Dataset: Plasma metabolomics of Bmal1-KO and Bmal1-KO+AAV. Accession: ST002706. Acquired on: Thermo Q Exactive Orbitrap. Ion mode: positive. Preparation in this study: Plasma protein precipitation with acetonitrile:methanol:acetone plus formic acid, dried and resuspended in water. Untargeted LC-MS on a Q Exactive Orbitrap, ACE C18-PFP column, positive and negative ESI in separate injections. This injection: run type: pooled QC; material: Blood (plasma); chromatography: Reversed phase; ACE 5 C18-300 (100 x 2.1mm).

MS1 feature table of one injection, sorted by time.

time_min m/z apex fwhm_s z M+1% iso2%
6.98 171.992 3.9e5 68 - - -
6.99 222.112 5.3e4 10 - - -
6.99 165.113 4.2e4 14 - - -
7.00 158.040 6.5e4 56 - - -
7.00 122.096 6.0e4 11 - - -
7.01 157.045 4.8e4 56 - - -
7.01 97.515 7.5e4 101 - - -
7.01 276.021 5.5e4 4 - - -
7.01 144.010 4.0e4 2 - - -
7.02 89.108 1.7e5 76 - - -
7.02 117.526 8.4e4 3 - - -
7.02 206.961 6.8e4 3 - - -
7.02 132.503 4.2e4 3 - - -
7.02 113.009 3.2e5 4 - - -
7.02 219.016 2.9e5 3 1 16 -
7.02 123.497 1.1e5 3 - - -
7.02 204.961 5.6e4 3 - - -
7.02 251.034 4.7e4 3 - - -
7.02 353.987 3.2e5 2 1 15 11
7.02 72.081 1.9e5 194 - - -
7.02 221.005 7.3e4 4 - - -
7.02 145.011 7.1e4 3 - - -
7.02 82.014 5.5e4 17 - - -
7.02 202.985 4.0e4 5 - - -
7.02 204.992 3.9e4 3 - - -
7.03 115.511 2.9e5 3 - - -
7.03 170.015 2.6e5 2 2 13 -
7.03 189.019 1.8e5 2 - - -
7.03 125.018 1.5e5 3 - - -
7.03 125.515 1.0e5 3 - - -
7.03 316.998 8.1e4 3 - - -
7.03 325.993 7.7e4 2 - - -
7.03 222.972 7.5e4 3 - - -
7.03 100.024 6.4e4 1 - - -
7.03 385.028 5.3e4 3 - - -
7.03 122.014 4.8e4 3 - - -
7.03 77.999 4.6e4 86 - - -
7.03 325.035 4.4e4 3 - - -
7.03 221.964 2.4e5 4 - - -
7.03 85.011 1.8e5 3 - - -
7.03 77.006 1.6e5 3 - - -
7.03 193.010 1.5e5 3 - - -
7.03 128.036 1.3e5 3 - - -
7.03 133.522 9.5e4 3 - - -
7.03 117.029 8.5e4 3 - - -
7.03 193.969 6.5e4 3 - - -
7.03 413.265 5.4e4 2 - - -
7.03 165.016 5.3e4 2 - - -
7.03 221.014 4.6e4 3 - - -
7.03 137.022 4.3e4 2 - - -
7.03 214.989 4.0e4 3 - - -
7.03 134.501 4.0e4 3 - - -
7.03 253.004 3.9e4 3 - - -
7.03 280.161 3.3e4 2 - - -
7.03 133.503 1.1e5 3 - - -
7.03 104.003 8.4e4 3 - - -
7.03 250.966 7.1e4 3 - - -
7.03 107.523 6.8e4 3 - - -
7.03 186.974 6.6e4 2 - - -
7.03 90.977 6.3e4 69 - - -
7.03 245.987 6.0e4 3 - - -
7.04 167.037 9.5e4 3 - - -
7.04 97.991 7.2e4 4 - - -
7.04 99.014 6.9e4 102 - - -
7.04 136.526 6.4e4 4 - - -
7.04 252.966 3.4e4 4 - - -
7.04 70.013 1.3e5 1 - - -
7.04 302.981 4.2e4 4 - - -
7.04 247.963 3.5e4 4 - - -
7.06 184.078 9.7e4 2 - - -
7.06 206.060 7.8e4 3 - - -
7.07 395.135 3.4e4 2 - - -
7.08 91.028 1.6e5 85 - - -
7.09 149.059 7.5e4 72 - - -
7.11 107.070 6.6e4 319 - - -
7.12 92.523 6.1e4 106 - - -
7.12 181.072 5.0e4 2 - - -
7.12 134.045 9.1e4 3 - - -
7.13 146.981 3.6e4 44 - - -
7.14 162.998 1.3e5 46 - - -
7.14 130.065 1.1e5 8 - - -
7.14 198.000 7.3e4 26 - - -
7.14 185.983 3.3e4 44 - - -
7.15 122.547 1.7e5 1 - - -
7.16 148.018 1.3e5 45 - - -
7.17 122.547 3.0e5 1 - - -
7.17 208.133 8.5e4 6 - - -
7.17 262.164 7.3e4 44 - - -
7.18 236.127 3.8e4 13 - - -
7.19 186.980 3.4e4 28 - - -
7.19 261.130 3.4e5 3 1 12 -
7.20 256.175 1.4e5 3 1 10 -
7.20 136.073 3.8e4 4 - - -
7.21 230.139 5.8e4 8 - - -
7.23 122.547 3.5e5 1 - - -
7.25 176.971 2.2e5 44 - - -
7.26 90.507 3.8e4 22 - - -
7.29 140.951 3.9e4 45 - - -
7.34 298.185 7.2e4 4 - - -
7.34 275.109 5.7e4 3 - - -
